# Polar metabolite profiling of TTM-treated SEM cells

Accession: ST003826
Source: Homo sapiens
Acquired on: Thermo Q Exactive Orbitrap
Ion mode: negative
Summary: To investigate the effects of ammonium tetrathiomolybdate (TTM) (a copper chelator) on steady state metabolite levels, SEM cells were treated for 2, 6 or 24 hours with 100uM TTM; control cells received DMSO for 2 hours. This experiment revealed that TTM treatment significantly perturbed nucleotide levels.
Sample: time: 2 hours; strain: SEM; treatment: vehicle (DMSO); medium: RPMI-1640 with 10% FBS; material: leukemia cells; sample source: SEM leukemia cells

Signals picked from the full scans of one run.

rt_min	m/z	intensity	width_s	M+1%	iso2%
12.80	364.991	7.3e6	5	15	-
12.80	321.027	6.3e6	7	-	-
12.80	105.019	5.8e6	78	3	-
12.80	257.981	5.0e6	6	-	-
12.80	232.014	4.5e6	7	-	-
12.80	309.063	4.1e6	6	-	-
12.80	278.056	3.9e6	7	-	-
12.84	189.004	3.7e7	14	7	1
12.95	116.983	7.8e6	26	3	-
12.95	197.009	4.7e6	18	10	-
13.09	307.030	1.6e7	33	11	3
13.11	231.014	1.6e7	17	9	2
13.11	159.030	1.2e7	9	7	-
13.19	163.025	4.0e6	30	-	-
13.21	277.020	2.0e7	15	10	2
13.25	135.030	1.3e7	11	-	-
13.25	279.052	4.0e6	7	-	-
13.43	135.030	8.9e6	25	-	-
13.62	320.062	2.3e7	15	12	2
13.62	302.051	9.4e6	15	13	2
13.74	157.014	4.0e6	14	7	-
13.92	135.030	9.4e6	18	-	-
14.26	135.030	2.5e7	5	-	-
14.26	364.991	5.1e6	5	16	-
14.39	135.030	1.1e7	9	-	-
14.39	173.104	5.0e6	26	6	-
14.55	135.030	1.2e7	39	-	-
14.73	194.906	6.8e6	70	-	-
14.73	172.958	4.6e6	60	-	-
15.06	271.009	1.5e7	15	12	2
15.16	172.958	5.9e6	25	-	-
15.24	135.030	2.0e7	8	-	-
15.24	364.991	5.1e6	5	15	-
15.34	94.980	1.1e7	55	-	-
15.50	172.958	6.3e6	57	-	-
15.74	364.991	2.2e7	4	16	8
15.74	279.052	1.3e7	4	-	-
15.74	249.042	6.7e6	5	-	-
15.88	364.990	5.0e7	5	14	8
15.88	135.030	3.6e7	5	5	1
15.88	279.052	2.8e7	4	-	-
15.88	165.040	1.0e7	5	6	-
15.88	249.042	9.9e6	4	-	-
15.88	309.063	9.4e6	4	-	-
15.88	395.968	9.4e6	5	-	-
15.88	278.056	6.9e6	4	-	-
15.88	335.016	6.8e6	5	-	-
15.88	396.960	5.0e6	5	17	-
16.15	135.030	3.1e7	5	4	-
16.15	364.991	2.9e7	5	15	9
16.15	279.052	1.4e7	6	8	-
16.15	165.040	7.9e6	5	6	-
16.15	249.042	5.1e6	6	-	-
16.15	309.063	5.0e6	6	-	-
16.15	335.016	3.9e6	5	14	-
16.23	279.052	5.5e6	6	-	-
16.67	364.991	6.3e6	6	-	-
16.95	94.980	1.1e7	12	-	-
17.01	94.981	1.0e7	6	-	-
17.09	364.991	4.0e6	5	15	10
17.27	172.958	8.3e6	102	-	-
17.35	94.980	1.2e7	16	-	-
17.39	135.030	1.7e7	7	5	-
17.53	94.980	1.2e7	13	-	-
17.67	94.980	1.1e7	20	-	-
17.91	94.980	1.2e7	34	-	-
17.95	94.980	1.0e7	4	-	-
18.27	135.030	1.9e7	5	4	-
18.27	364.990	1.6e7	5	15	-
18.27	153.997	6.5e6	8	-	-
18.27	335.016	4.5e6	6	-	-
18.27	165.040	3.9e6	5	-	-
18.29	166.957	1.0e7	5	-	-
18.34	80.012	5.6e6	7	3	-
18.48	277.924	9.2e6	24	4	-
18.50	171.960	7.6e6	28	-	-
18.50	343.896	5.4e6	23	6	-
18.50	204.970	3.9e6	28	4	-
18.52	400.867	9.3e7	23	5	-
18.52	347.885	2.3e7	22	5	-
18.52	140.978	8.6e6	15	-	-
18.52	559.814	4.8e6	20	12	-
18.54	162.960	1.7e8	29	1	1
18.54	166.957	3.0e7	22	3	-
18.54	367.881	2.3e7	21	5	-
18.54	718.762	7.5e6	18	13	4
18.54	312.914	7.5e6	24	4	-
18.54	144.975	7.3e6	38	4	-
18.54	930.691	5.7e6	21	15	7
18.54	202.952	5.7e6	28	-	-
18.54	272.921	3.9e6	28	-	-
18.55	228.931	1.5e8	28	3	1
18.55	334.896	9.5e7	24	4	2
18.55	294.903	7.2e7	26	4	2
18.55	188.939	4.9e7	30	3	1
18.55	268.924	4.9e7	26	3	2
18.55	440.860	4.0e7	23	-	-
18.55	506.831	2.3e7	23	7	-
18.55	612.798	2.0e7	21	-	-
18.55	546.823	1.4e7	23	-	-
